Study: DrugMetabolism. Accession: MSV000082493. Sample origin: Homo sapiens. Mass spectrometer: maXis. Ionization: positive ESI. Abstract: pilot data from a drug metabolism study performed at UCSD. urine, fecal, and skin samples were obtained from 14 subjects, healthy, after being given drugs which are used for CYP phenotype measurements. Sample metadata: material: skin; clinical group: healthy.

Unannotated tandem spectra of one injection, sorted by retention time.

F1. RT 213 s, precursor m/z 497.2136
259.095 100
261.110 60
437.178 41
495.299 22
377.150 17
260.093 12
235.131 12
317.129 11
297.081 9
443.277 7

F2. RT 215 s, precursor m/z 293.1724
293.172 100
123.038 68
235.131 24
165.084 23
183.100 23
93.063 16
215.020 15
209.117 14
269.119 14
184.101 13

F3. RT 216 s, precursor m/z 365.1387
365.138 100
363.215 12
347.186 2
307.116 2
127.074 2
363.136 2
343.101 2
197.014 2
239.134 2
345.264 2

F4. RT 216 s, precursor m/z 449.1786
449.179 100
447.231 6
227.125 6
429.253 6
447.277 6
259.154 4
139.109 4
245.140 3
333.178 3
133.057 3

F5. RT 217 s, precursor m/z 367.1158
365.139 100
367.115 26
365.194 24
365.231 7
267.146 6
230.072 4
263.171 4
296.302 4
209.155 3
341.243 3

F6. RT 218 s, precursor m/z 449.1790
449.179 100
447.274 5
447.240 3
333.089 3
193.117 1
227.129 1
235.139 1
241.142 1
328.153 1
249.144 1

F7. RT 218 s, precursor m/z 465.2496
465.248 100
149.059 19
463.232 10
463.190 8
463.286 8
349.160 7
233.072 7
351.181 7
369.172 6
364.104 6

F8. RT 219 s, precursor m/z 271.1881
271.188 100
265.002 10
81.067 8
138.099 6
261.103 6
201.163 5
192.061 5
196.837 5
97.058 5
201.054 5

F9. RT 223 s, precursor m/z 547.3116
337.106 100
529.303 16
233.078 16
338.112 14
545.275 13
545.349 12
335.184 10
355.209 9
261.102 8
213.113 8

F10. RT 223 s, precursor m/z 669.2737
669.273 100
337.106 46
353.097 29
609.249 21
338.109 14
354.103 7
549.228 6
227.144 4
489.201 3
429.190 3

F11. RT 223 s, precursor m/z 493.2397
493.241 100
491.280 15
491.295 14
490.251 9
455.345 7
242.042 6
105.030 6
233.085 6
289.128 5
141.086 5

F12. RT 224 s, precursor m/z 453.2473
453.247 100
451.265 25
197.011 7
245.081 7
267.156 6
393.214 5
99.072 5
133.102 5
123.050 5
369.214 5

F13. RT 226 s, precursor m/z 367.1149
365.135 100
367.118 33
365.192 10
365.229 9
135.039 5
183.096 3
153.073 3
305.173 3
322.057 3
321.274 3

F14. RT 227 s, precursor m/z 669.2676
669.272 100
609.252 24
549.235 9
667.318 8
337.103 7
610.255 7
227.138 5
489.212 4
550.238 3
354.230 3

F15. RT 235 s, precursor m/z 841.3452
841.347 100
781.324 14
782.328 7
721.307 5
783.326 4
339.195 3
279.170 2
481.219 2
662.287 2
722.298 1

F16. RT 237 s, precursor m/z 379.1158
379.115 100
265.143 27
347.189 25
377.236 23
377.213 20
228.105 17
247.127 15
189.093 14
366.698 14
258.104 13

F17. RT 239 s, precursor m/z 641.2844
641.286 100
639.322 31
453.178 31
227.128 17
639.278 16
337.110 14
195.102 12
471.184 11
639.410 11
625.372 11

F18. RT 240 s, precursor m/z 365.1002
365.100 100
180.989 11
363.212 8
237.053 8
243.096 4
363.256 4
195.098 4
152.992 4
183.109 3
133.081 3

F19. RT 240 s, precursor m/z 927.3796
927.381 100
867.358 17
868.357 8
807.335 5
747.300 3
869.365 3
925.354 3
567.248 2
808.343 2
751.272 2

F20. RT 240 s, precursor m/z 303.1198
303.120 100
286.274 9
256.262 6
268.261 6
263.088 5
299.099 5
241.090 4
247.088 4
243.033 4
265.214 4

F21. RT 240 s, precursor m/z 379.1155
379.116 100
377.223 12
189.113 11
209.121 10
245.107 9
89.055 9
81.061 8
233.152 8
215.200 8
360.214 8

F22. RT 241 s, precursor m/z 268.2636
268.263 100
251.199 5
109.096 4
204.078 3
251.096 3
251.172 3
215.021 3
249.187 3
135.112 3
223.154 3

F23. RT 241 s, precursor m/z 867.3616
867.361 100
807.340 12
808.351 8
747.317 6
453.170 6
439.266 5
865.487 5
453.251 4
748.314 4
807.281 4

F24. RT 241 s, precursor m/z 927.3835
927.380 100
867.361 18
868.376 6
807.335 5
869.369 3
437.199 2
425.239 2
747.317 2
365.214 2
627.280 1

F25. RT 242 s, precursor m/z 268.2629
268.263 100
215.023 3
134.959 3
176.005 3
256.158 3
99.036 2
223.202 2
195.015 2
133.095 2
216.026 2

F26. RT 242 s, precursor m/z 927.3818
927.383 100
867.365 15
868.361 6
747.311 4
807.343 3
808.333 2
365.211 2
870.361 1
511.362 1
167.088 1

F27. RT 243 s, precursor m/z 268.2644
268.262 100
223.062 18
125.093 17
186.144 16
258.149 10
258.051 9
157.009 9
81.061 8
203.182 8
233.126 8

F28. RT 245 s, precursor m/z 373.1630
373.161 100
268.264 56
371.291 14
371.331 11
295.224 11
149.057 10
259.087 10
269.265 10
195.140 10
181.063 8

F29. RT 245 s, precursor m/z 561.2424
561.241 100
559.331 45
501.220 38
369.193 37
321.102 18
559.270 17
445.255 16
544.328 15
323.183 15
446.262 15

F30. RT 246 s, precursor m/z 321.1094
321.111 100
319.186 10
143.079 9
145.085 9
267.171 9
139.112 8
319.162 8
172.943 7
229.121 7
299.034 7

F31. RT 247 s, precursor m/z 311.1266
311.126 100
142.937 40
155.103 12
293.211 11
160.949 9
275.207 9
173.118 8
152.077 8
166.127 7
119.104 7

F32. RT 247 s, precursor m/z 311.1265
311.127 100
249.222 19
293.216 14
142.936 11
151.108 10
141.124 8
81.065 7
277.214 7
251.170 7
309.160 7

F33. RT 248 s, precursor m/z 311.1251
249.220 100
293.212 87
142.937 62
276.207 42
125.095 37
291.195 37
135.116 36
123.077 33
295.230 33
165.120 32

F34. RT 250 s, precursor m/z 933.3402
619.225 100
620.228 34
621.226 12
469.047 8
637.237 7
451.037 4
638.237 3
622.229 2
371.078 2
933.341 2

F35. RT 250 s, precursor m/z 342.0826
149.057 100
283.026 78
105.029 73
342.084 21
265.014 18
238.999 18
285.026 16
150.061 12
212.983 10
284.026 9

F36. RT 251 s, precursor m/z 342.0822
149.057 100
105.030 94
283.025 75
239.001 22
284.030 14
342.083 12
285.027 12
265.014 11
150.061 10
106.032 8

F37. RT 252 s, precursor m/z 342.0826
283.025 100
149.057 95
105.029 95
239.000 23
265.012 21
163.075 21
285.027 17
342.081 14
150.060 12
212.983 11

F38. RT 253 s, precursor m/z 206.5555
105.029 100
160.991 21
187.063 10
200.977 9
204.052 8
179.007 8
81.026 7
144.042 7
196.117 7
148.998 7

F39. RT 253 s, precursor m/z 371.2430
371.242 100
268.264 24
171.100 13
149.062 12
125.093 10
349.005 9
127.111 8
286.117 8
195.058 8
369.254 8

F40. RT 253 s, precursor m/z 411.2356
411.238 100
359.151 12
403.742 11
149.059 10
208.115 8
366.134 7
165.125 7
373.239 7
409.250 7
283.027 6

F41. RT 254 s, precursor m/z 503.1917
149.057 100
193.084 22
150.061 13
293.102 11
337.128 11
105.029 5
501.325 5
194.087 3
233.117 2
295.108 2

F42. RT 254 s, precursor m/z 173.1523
173.154 100
83.045 15
97.063 12
89.054 11
103.064 11
85.056 8
101.058 8
162.990 7
75.040 6
105.027 5

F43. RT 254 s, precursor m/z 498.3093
498.310 100
149.057 29
495.304 12
495.806 9
133.084 8
89.054 8
293.099 6
496.301 5
496.346 4
342.083 4

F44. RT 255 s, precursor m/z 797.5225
797.523 100
339.250 2
795.543 2
793.517 2
481.299 2
483.226 2
794.575 1
795.407 1
309.278 1
337.115 1

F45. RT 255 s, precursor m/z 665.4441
337.105 100
665.444 60
338.108 19
353.100 10
339.250 6
337.235 4
233.081 4
373.225 3
221.140 2
354.104 1

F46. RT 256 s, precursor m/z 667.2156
337.105 100
665.445 56
338.108 22
353.100 6
233.075 3
339.102 3
339.254 2
373.226 2
309.275 1
335.093 1

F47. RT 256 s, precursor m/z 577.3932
577.393 100
337.103 27
261.110 14
365.142 4
338.108 3
575.355 3
133.084 3
575.302 3
265.156 2
254.068 2

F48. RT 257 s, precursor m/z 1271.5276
1271.529 100
1211.506 6
1151.485 4
1212.513 2
589.315 2
1153.474 2
1091.475 1
1152.501 1
1213.527 1
1093.474 1

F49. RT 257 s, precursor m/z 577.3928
577.394 100
337.104 68
261.109 34
338.109 19
365.132 16
575.356 10
575.318 7
262.110 5
366.140 4
574.328 4

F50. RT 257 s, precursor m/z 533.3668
533.370 100
531.362 25
261.106 5
531.281 4
487.545 4
245.139 4
416.227 4
530.322 4
311.204 3
433.171 3

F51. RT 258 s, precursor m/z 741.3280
741.332 100
737.496 51
738.515 30
739.490 24
133.082 24
89.056 16
739.411 15
309.274 14
733.416 14
738.432 14

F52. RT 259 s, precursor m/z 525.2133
525.212 100
523.306 16
282.282 6
522.318 5
261.106 5
157.078 5
399.222 5
165.120 4
409.128 4
133.083 4

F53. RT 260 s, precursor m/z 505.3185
505.317 100
502.307 5
133.082 5
503.353 5
502.812 4
89.055 4
177.110 3
221.140 1
283.180 1
199.127 1

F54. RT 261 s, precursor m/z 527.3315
527.329 100
524.323 8
133.081 6
524.824 5
89.055 5
525.332 3
525.210 2
471.342 2
516.341 2
525.828 2

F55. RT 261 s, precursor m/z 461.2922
461.291 100
133.083 8
89.055 5
458.782 5
177.109 4
458.281 4
459.293 3
459.325 2
102.062 2
451.258 1

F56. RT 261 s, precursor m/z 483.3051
483.303 100
480.293 9
133.082 6
480.793 5
89.057 3
481.250 2
481.310 2
472.318 2
177.109 2
393.223 1

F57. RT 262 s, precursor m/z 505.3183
505.317 100
502.305 8
133.081 8
503.303 7
503.350 4
89.056 3
502.353 3
481.263 2
494.821 2
502.816 2

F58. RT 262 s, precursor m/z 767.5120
767.512 100
309.284 1
177.115 1

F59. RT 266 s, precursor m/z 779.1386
779.138 100
309.280 29
777.470 19
776.795 18
777.140 12
776.312 8
177.110 8
210.117 6
777.320 6
133.083 5

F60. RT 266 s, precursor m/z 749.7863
749.782 100
747.788 34
748.127 29
309.276 25
747.443 10
310.285 9
133.085 7
89.054 6
736.461 4
732.466 4

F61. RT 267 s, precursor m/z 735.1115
735.107 100
309.279 26
733.108 19
733.443 18
133.082 11
732.766 9
177.109 6
89.054 3
732.414 3
625.337 3

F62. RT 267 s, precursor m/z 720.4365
720.432 100
309.279 32
718.430 15
718.777 11
718.093 10
310.278 8
177.111 6
133.083 5
657.372 3
265.168 3

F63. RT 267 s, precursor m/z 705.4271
705.422 100
309.278 43
703.752 26
703.418 14
177.110 12
89.054 9
310.283 9
365.136 7
133.081 5
144.072 4

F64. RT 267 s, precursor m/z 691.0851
691.082 100
309.279 32
689.079 19
689.422 17
688.738 16
133.081 8
177.112 8
310.285 7
689.157 6
677.416 5

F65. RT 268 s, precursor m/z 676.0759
676.074 100
337.106 44
365.137 37
309.279 25
674.397 19
674.067 18
310.281 10
89.055 9
133.084 9
366.143 9

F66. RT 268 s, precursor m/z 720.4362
720.432 100
309.280 28
718.425 20
718.766 10
718.089 9
310.280 9
89.054 7
221.141 5
133.084 5
379.243 4

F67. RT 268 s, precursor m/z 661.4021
661.396 100
309.280 30
659.392 15
659.729 15
310.282 10
658.405 5
365.137 5
133.086 5
87.042 4
643.360 4

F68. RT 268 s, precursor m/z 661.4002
661.397 100
309.279 24
365.139 20
659.386 12
659.728 11
89.058 8
310.286 8
643.026 6
177.109 6
133.080 5

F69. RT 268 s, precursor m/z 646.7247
646.724 100
309.279 42
302.305 38
89.053 18
645.047 16
133.082 15
365.141 15
616.861 14
337.102 12
310.280 12

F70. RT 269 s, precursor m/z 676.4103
337.106 100
365.137 70
676.408 22
338.108 14
366.142 7
309.279 4
674.406 4
674.070 4
133.083 3
331.182 2

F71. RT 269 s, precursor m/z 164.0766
105.030 100
164.077 49
106.033 13
104.997 2
91.050 2
135.042 1

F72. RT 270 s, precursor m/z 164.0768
105.029 100
164.075 23
106.029 8
100.988 4

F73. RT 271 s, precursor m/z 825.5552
825.553 100
823.474 2
399.176 2
822.458 1
823.533 1
823.987 1
764.435 1
133.082 1
280.168 1
309.283 1

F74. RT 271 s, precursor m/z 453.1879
453.189 100
432.758 5
451.317 4
347.186 4
217.111 3
427.148 3
411.163 2
435.262 2
109.098 2
343.152 2

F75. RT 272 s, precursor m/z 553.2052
553.205 100
551.322 16
551.659 11
551.570 5
333.094 4
177.111 3
549.808 2
431.177 2
388.310 2
144.079 2

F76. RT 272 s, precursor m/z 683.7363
683.735 100
365.137 21
366.139 18
682.078 18
681.740 16
681.400 15
338.110 8
337.107 8
133.083 7
680.464 6

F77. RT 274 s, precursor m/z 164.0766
105.029 100
164.077 37
106.033 13

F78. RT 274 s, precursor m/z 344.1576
163.073 100
105.029 13
164.076 11

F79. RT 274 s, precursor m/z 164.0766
105.029 100
164.077 31
106.033 10

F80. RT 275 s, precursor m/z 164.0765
105.029 100
164.076 33
106.033 13

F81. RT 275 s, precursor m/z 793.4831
793.474 100
790.991 11
133.083 11
791.491 9
177.111 7
790.470 6
89.055 5
789.987 5
221.138 4
291.232 4

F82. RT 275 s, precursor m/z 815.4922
815.486 100
813.508 13
813.008 12
133.082 8
812.486 7
177.110 6
812.005 5
291.232 5
811.502 4
89.055 4

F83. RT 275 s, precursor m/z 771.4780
133.083 100
768.975 99
177.110 89
769.481 79
768.457 53
221.137 46
89.055 44
243.151 40
767.977 36
291.232 36

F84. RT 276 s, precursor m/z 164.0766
105.029 100
164.077 31
106.033 10
91.050 2

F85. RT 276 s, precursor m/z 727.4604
133.083 100
177.111 88
724.948 58
89.055 55
725.455 52
221.137 51
291.233 44
243.151 38
265.164 33
724.429 30

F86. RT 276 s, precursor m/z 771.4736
133.083 100
768.976 95
769.476 81
177.111 60
89.054 41
767.982 41
768.452 40
221.139 39
291.231 37
767.470 30

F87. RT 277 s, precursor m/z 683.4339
133.083 100
177.111 93
221.138 63
680.928 57
89.055 56
199.124 36
243.151 33
291.232 33
265.164 32
681.430 32

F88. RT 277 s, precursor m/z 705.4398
365.136 100
366.139 21
133.083 7
702.940 6
177.111 5
703.443 4
89.055 4
701.938 3
702.419 3
199.123 3

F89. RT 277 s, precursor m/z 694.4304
133.083 100
177.111 60
89.055 60
188.101 55
291.230 54
694.430 49
144.074 42
210.117 41
166.089 37
254.144 36

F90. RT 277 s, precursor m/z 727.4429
727.434 100
724.951 9
133.083 9
177.110 8
725.455 7
89.055 5
291.232 5
723.954 5
724.439 4
221.137 4

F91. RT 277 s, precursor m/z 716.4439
133.083 100
177.109 49
89.055 41
716.444 36
291.231 32
713.406 28
166.088 26
188.102 24
221.138 24
232.128 23

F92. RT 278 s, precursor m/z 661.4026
661.396 100
133.082 9
658.917 8
177.111 8
659.417 6
657.912 6
221.137 6
89.055 5
658.404 4
199.124 4

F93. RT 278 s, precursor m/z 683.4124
683.408 100
680.928 10
177.111 6
133.082 6
681.432 6
679.926 5
89.055 4
221.137 4
291.232 4
680.411 3

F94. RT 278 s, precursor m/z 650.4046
133.083 100
188.102 55
291.233 47
89.055 44
177.111 44
166.087 36
247.205 36
451.230 35
210.114 31
144.074 30

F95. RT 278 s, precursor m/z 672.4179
133.083 100
177.111 64
89.055 51
166.088 44
669.386 43
669.885 35
672.417 32
311.203 30
291.233 30
210.116 30

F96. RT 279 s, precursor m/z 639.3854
639.383 100
636.899 8
177.110 6
133.083 6
637.404 5
635.901 4
636.388 4
89.055 4
221.138 3
291.232 3

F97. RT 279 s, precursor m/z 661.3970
661.395 100
658.915 7
659.416 6
657.914 5
177.109 4
133.083 4
658.396 3
291.232 3
89.054 2
199.123 2

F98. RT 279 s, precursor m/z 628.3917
133.083 100
89.055 67
177.110 64
625.360 54
188.100 37
166.089 34
291.232 32
625.862 31
144.075 29
210.115 27

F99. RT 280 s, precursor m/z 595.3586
595.356 100
133.083 8
592.351 5
177.110 5
89.054 5
591.875 4
592.867 3
593.380 2
221.137 2
166.088 2

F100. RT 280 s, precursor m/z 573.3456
573.343 100
133.083 8
177.111 7
89.055 4
570.341 4
570.860 4
221.138 3
199.125 3
291.233 3
155.097 2
